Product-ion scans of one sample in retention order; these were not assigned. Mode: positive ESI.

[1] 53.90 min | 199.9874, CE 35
large: [158.9116]

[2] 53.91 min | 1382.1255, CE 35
large: [1289.7067 1326.8157]

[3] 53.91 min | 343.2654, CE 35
large: [325.3040]
small: [301.9200 307.2812 314.3608]

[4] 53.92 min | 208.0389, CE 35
large: [166.9614 184.9819]
small: [132.9699 134.0333 138.0360 146.0656 151.0622 152.1064 190.1427]

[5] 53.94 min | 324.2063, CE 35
large: [268.1635]
small: [212.1127]

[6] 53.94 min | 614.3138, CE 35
large: [288.7451 567.9540 570.7332 572.6713 577.8358 595.7120 596.3408 597.2908]
small: [465.3859 520.8539 538.4254 548.3183 559.6898 580.6578]

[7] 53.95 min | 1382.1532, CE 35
large: [1378.6438]

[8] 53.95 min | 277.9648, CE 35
large: [231.0835 235.2330 236.8116 260.2064]
small: [140.0034 175.0733 188.9039 203.9535 217.1808 218.0582 250.1514 254.9690 256.9485 272.0431]

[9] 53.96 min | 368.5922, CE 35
large: [327.2093 340.3260 345.0797 350.3105 351.2848 359.3956]
small: [242.2474 287.0560 296.7364 310.1279 312.0600 328.2610 333.1845 348.1452]

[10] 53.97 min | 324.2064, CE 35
large: [268.1622]
small: [212.1703]

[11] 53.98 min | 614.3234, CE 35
large: [342.1301 477.4424 484.6793 501.1391 539.6653 542.3788 549.6966 570.1342 571.3569 578.4050 585.3060 587.0075 592.0267 596.0244]

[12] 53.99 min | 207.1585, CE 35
large: [89.0070 133.0699 145.0420 151.0956]
small: [149.0689 161.0796 165.8174 179.0458 189.1563 191.2446]

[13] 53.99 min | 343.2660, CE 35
large: [325.3829]
small: [302.3048 307.2959]

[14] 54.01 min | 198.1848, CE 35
large: [68.9540 80.9734 83.0585 86.0153 93.0426 95.0510 96.9365 99.9664 106.9967 110.9365 114.0856 121.1043 157.0094 180.1553]

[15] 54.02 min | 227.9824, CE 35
large: [186.8813]
small: [210.0125]

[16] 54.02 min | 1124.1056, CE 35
large: [680.1727 766.9326 790.3145 880.0668 972.5715 991.1625 992.1501 1059.5205 1095.5776 1106.6674]

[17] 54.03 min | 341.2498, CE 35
large: [323.2038]
small: [108.9942 121.1157 169.0381 173.0105 189.1064 283.0587 295.2912 295.8919 296.9711 299.9622 305.3731 320.3358 324.2217]

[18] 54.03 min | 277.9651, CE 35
large: [231.0908 235.1316 236.2747 236.9855 250.0671 260.1257]
small: [163.0981 164.8258 177.2234 183.1211 207.0849 219.2244 232.0447 233.1643]

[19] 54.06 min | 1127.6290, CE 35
large: [1024.9502 1109.4298]
small: [1121.1021]

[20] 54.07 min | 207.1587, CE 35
large: [88.9849 133.0683 145.0683 151.0906 165.9692]
small: [118.9869 122.9605 147.0678 161.1371 164.8715 170.9971 179.0802 189.0918]

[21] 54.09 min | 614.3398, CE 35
large: [285.8946 539.7526 567.9705 572.8332 590.8853 594.3589 596.2597 597.3096]
small: [298.0225 327.2716 369.3728 522.2735 543.8854 586.0224]

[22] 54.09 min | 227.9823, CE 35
large: [186.9182]
small: [210.0970]

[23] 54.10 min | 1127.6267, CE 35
large: [1063.4775 1108.6851 1109.5789]

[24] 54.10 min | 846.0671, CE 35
large: [785.3925 793.5151 801.0154 818.8420 829.5190 837.5347]
small: [396.2733 718.5323 743.6639 753.8837 778.1715 784.3834]

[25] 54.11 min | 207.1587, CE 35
large: [89.0168 133.0350 145.0277 151.0388]
small: [118.9811 179.0434 189.0945]

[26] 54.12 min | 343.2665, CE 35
large: [314.3352 324.3926 325.3405]
small: [197.2023 247.2228 297.1352 302.0029 307.2381 315.3609]

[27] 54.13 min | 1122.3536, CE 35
large: [877.9204 890.1592 990.1729 991.2113]
small: [553.7893 556.0423 654.3331 678.1008 778.2317 779.3440 790.1116 878.8433 891.1534 970.2650]

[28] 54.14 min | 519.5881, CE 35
large: [327.1545 392.2033 448.2614 450.4128 475.7061 476.5424 477.9399 489.8537 491.2697 501.0753 502.1405 509.6730]
small: [405.1889 482.9839]

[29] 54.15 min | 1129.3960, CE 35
large: [417.9970 1104.5448 1106.6129]

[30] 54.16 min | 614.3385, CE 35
large: [467.1121 572.1772 595.8479 596.6028 604.9758]
small: [335.2955 382.1981 502.3651 509.6154 533.3691 534.8476 578.6004 589.8181 610.0499]

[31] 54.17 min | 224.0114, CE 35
large: [182.8694 207.0584]
small: [153.0188 165.0382 176.8449 200.8387 205.1907 206.1296 208.1144]

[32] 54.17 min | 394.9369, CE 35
large: [307.3390 349.1094 353.7939 376.4112 377.1763]
small: [156.9419 201.1493 237.1350 251.1548 265.0418 333.3411 358.4338 367.0408 392.7268]

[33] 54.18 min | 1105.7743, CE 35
large: [1041.7069 1089.6873]

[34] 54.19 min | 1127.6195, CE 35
large: [337.7614 896.2583 931.0555 993.2820 1010.8721 1091.8810 1109.9259]

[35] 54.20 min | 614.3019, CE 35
large: [286.2453 287.2902 479.0748 521.8615 538.8264 556.3428 560.6923 570.7324 578.7809 582.0107 586.9672 591.0526 596.2062 596.9574]

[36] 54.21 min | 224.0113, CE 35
large: [182.9033 207.0414]
small: [152.0642 153.1519 180.0392 200.9164 208.0066]

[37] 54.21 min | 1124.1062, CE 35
large: [641.5921 1057.9177 1066.7378 1071.6560 1077.5669 1105.2280 1106.2394]
small: [970.2449 992.2312 1108.5905]

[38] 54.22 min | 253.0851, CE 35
large: [122.9921 151.0312 170.9863 195.0595 197.1964 209.0871 211.9637 225.0581 235.2053]
small: [136.9170 147.0851 165.1120 207.0085 241.0084]

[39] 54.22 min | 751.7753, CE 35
large: [568.9816 734.2609]
small: [395.2131 520.6453 626.1765 642.8301 645.2111 697.8822 705.0350 710.7925 716.1495 726.6442 742.8749]

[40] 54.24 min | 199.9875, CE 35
large: [158.9211]

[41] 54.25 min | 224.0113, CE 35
large: [182.9059 207.2076]
small: [151.9944 153.0396 201.0216 205.1434 208.1353]

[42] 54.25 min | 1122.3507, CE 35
large: [878.1564 890.1108 990.1072 990.8308 991.4547]
small: [678.3966 758.1810 766.1995 767.2476 778.1289 788.4050 879.1693 880.2737 891.2588]

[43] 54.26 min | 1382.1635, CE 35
large: [1325.6396]

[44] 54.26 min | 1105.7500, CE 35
large: [935.7220 988.2747 1086.9916 1088.0581]

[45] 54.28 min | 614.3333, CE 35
large: [328.9200 391.3779 432.1000 551.6466 558.6003 568.4039 572.8241 583.8584 586.2209 587.0755 590.7776 592.9904 596.4271 606.8489]

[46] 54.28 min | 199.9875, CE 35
large: [158.8951]

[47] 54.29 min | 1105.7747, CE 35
large: [934.7501 1059.6128 1069.2758 1070.1299]

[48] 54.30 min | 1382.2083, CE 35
large: [1335.0555 1352.0597 1363.4348 1365.9894 1377.6184]

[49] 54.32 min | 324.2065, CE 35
large: [268.1542]
small: [212.0659]

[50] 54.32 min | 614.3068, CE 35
large: [214.8860 446.7848 568.4269 570.3466 573.1089 576.2462 586.5888 596.2626 597.0406 604.9076]
small: [371.4290 386.1308 482.9468 519.9380]

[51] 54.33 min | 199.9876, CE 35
large: [158.8486]

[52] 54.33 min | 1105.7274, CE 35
large: [1016.2495 1035.4404 1048.4094 1049.4092 1060.1799 1087.0753 1087.8169]
small: [1077.9783]

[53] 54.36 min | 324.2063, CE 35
large: [268.1741]
small: [212.1740]

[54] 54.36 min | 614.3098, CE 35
large: [293.1280 319.1996 430.4627 547.0829 547.7089 560.7385 568.0965 568.7552 576.1360 578.0737 580.4330 595.7607 596.8589 598.9650]

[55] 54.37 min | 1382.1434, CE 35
large: [1136.1962 1317.4807]

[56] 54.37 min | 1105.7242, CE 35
large: [1031.8582 1063.1051 1087.2075 1088.0715 1093.0387]

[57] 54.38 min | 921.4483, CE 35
large: [331.0175 591.6147 678.3251 790.2276 798.2913 805.1599 830.5618 856.5264 865.1203 879.3178 885.2009 892.4633 903.9775 919.6472]

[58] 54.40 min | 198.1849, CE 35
large: [69.0194 81.0445 82.9589 86.0134 93.0303 94.9920 96.9024 106.9702 110.9221 113.9136 121.0576 125.0574 157.0001 180.0657]

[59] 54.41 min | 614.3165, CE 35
large: [258.2204 289.1425 542.2211 553.7256 567.9931 569.0261 573.0396 578.0533 590.4803 591.9235 596.0472 596.8236 600.0756 606.0097]

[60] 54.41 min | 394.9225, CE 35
large: [376.1492 377.2805]
small: [148.9958 254.2741 281.2570 307.0823 331.1387 337.1561 345.2176 348.2486 351.7699 353.9718 366.3685 373.8806]

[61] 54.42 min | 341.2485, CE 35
large: [323.2049]
small: [121.0066 135.0805 137.0323 143.1330 146.8283 173.0584 225.0937 247.2551 299.2605 300.0675 309.2222]

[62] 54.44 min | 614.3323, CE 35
large: [411.0742 517.1189 518.2288 555.3536 567.3304 567.9340 568.6386 592.9969 596.0536 597.1481 605.0584]
small: [227.0169 492.0496 601.2052]

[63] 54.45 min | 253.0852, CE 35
large: [151.0213 157.0040 160.9974 166.9281 177.0784 179.1500 207.0645 211.9970 217.2021 225.2092 235.1346 243.9671]
small: [195.1569 241.0739]

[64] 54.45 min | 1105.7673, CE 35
large: [1025.2780 1060.9843 1085.0801]
small: [928.7515 1080.3453 1086.2429 1087.5171]

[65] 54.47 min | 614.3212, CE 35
large: [368.1991 454.1218 506.4527 514.2997 525.2958 551.0424 571.2283 572.5785 577.8726 595.7642 596.7169 597.4009 602.1413]
small: [589.9111]

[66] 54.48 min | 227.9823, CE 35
large: [186.8997]
small: [209.1992 210.1989]

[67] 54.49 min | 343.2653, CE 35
large: [325.2836]
small: [301.1873 301.9605 307.0912]

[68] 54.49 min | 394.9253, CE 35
large: [337.1457 354.1344 376.2185 377.3319]
small: [269.3306 272.8533 307.2198 334.0308 339.2074 353.0967 359.3541 366.7245 374.1095 392.0856]

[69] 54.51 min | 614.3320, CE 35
large: [324.1693 358.2503 464.3959 485.0200 486.2574 559.8997 567.9514 576.7130 577.5654 578.7517 592.8051 594.2278 595.7369 596.8752]

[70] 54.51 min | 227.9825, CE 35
large: [186.9519]
small: [171.0123 207.2345]

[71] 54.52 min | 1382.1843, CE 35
large: [1344.3112 1379.5298]

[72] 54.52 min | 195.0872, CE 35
large: [138.0016]
small: [88.9888 109.9722 133.0276 139.0259 149.0549 150.9920 153.1139 154.0288 166.9563 173.9401 177.1462]

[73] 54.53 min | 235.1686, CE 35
large: [179.1085 217.0808]
small: [122.9832 177.1131 189.0561 193.9367 207.0066 213.9314]

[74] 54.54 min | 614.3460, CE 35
large: [442.0123 486.1157 531.3987 538.2534 539.1912 568.3091 573.4023 583.3394 586.8039 596.0192 596.8763 599.3625 601.7869 604.9367]

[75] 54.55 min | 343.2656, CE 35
large: [324.4019 325.3038]
small: [247.2546 301.8478 307.2982 315.3843]

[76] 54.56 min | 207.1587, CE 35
large: [89.0413 133.0637 145.0067 151.0230]
small: [165.8249 179.1559 188.9984]

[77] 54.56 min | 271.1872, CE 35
large: [229.9924 253.2415]
small: [121.0631 135.1272 143.1108 147.0729 161.2004 165.0579 170.9248 196.9933 211.0446 229.1806 239.1524 243.1884]

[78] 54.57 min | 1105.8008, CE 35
large: [1063.0532 1068.6843]
small: [1059.1936 1087.0740]

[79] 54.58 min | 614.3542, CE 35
large: [346.9149 419.1757 463.1504 530.4417 531.7625 539.2974 556.8467 566.0867 568.1958 572.7711 582.6805 594.6728 596.0777 599.3657]

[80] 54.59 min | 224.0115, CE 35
large: [182.9347 207.0801]
small: [152.0430 153.0529 200.9347 205.1460 208.0874]

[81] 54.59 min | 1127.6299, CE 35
large: [982.2845 1045.2218 1109.7577]

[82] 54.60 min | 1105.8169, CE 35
large: [991.5957 1042.4995]

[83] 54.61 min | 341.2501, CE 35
large: [323.3542]
small: [109.1166 120.8590 122.9788 134.9045 149.0309 160.8589 187.2208 189.1314 283.2059 299.6722 305.2342 312.3016 325.1624]

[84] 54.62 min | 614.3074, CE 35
large: [314.7129 433.0763 464.8926 466.1138 523.5376 541.8616 546.5030 567.6249 570.6304 572.1896 572.8737 595.6829 597.2193 604.9383]

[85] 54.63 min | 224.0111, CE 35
large: [182.9358 207.0519]
small: [152.1880 153.1258 164.9644 177.0913 180.0807 200.8951 205.1656 206.1573 208.0303 209.0842]

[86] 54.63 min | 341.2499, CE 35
large: [323.2564]
small: [120.9646 135.0443 146.9576 191.2299 281.3351 295.1652 299.7232 305.3091 312.3169 313.2058]

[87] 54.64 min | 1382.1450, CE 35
large: [1258.8176 1318.3835 1364.2727]

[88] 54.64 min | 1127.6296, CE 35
large: [1008.3306 1016.2783 1019.6493 1043.2614 1056.4675 1071.1271 1092.4042]

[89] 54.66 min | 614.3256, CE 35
large: [280.9104 350.1843 358.1702 373.1514 518.1542 534.2755 568.2267 569.4263 572.9946 588.5386 593.9637 595.7310 596.4457 600.0032]

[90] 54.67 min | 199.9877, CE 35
large: [158.8632]
small: [182.0729]

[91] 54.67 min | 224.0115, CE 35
large: [182.9334 207.0639]
small: [152.0208 153.0466 196.2098 200.8555 203.0600 205.1041 206.1285 208.0680]

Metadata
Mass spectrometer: LTQ-FT (Thermo Fisher Scientific)
This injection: blank or medium control
Title: LC-MS analysis of parsley
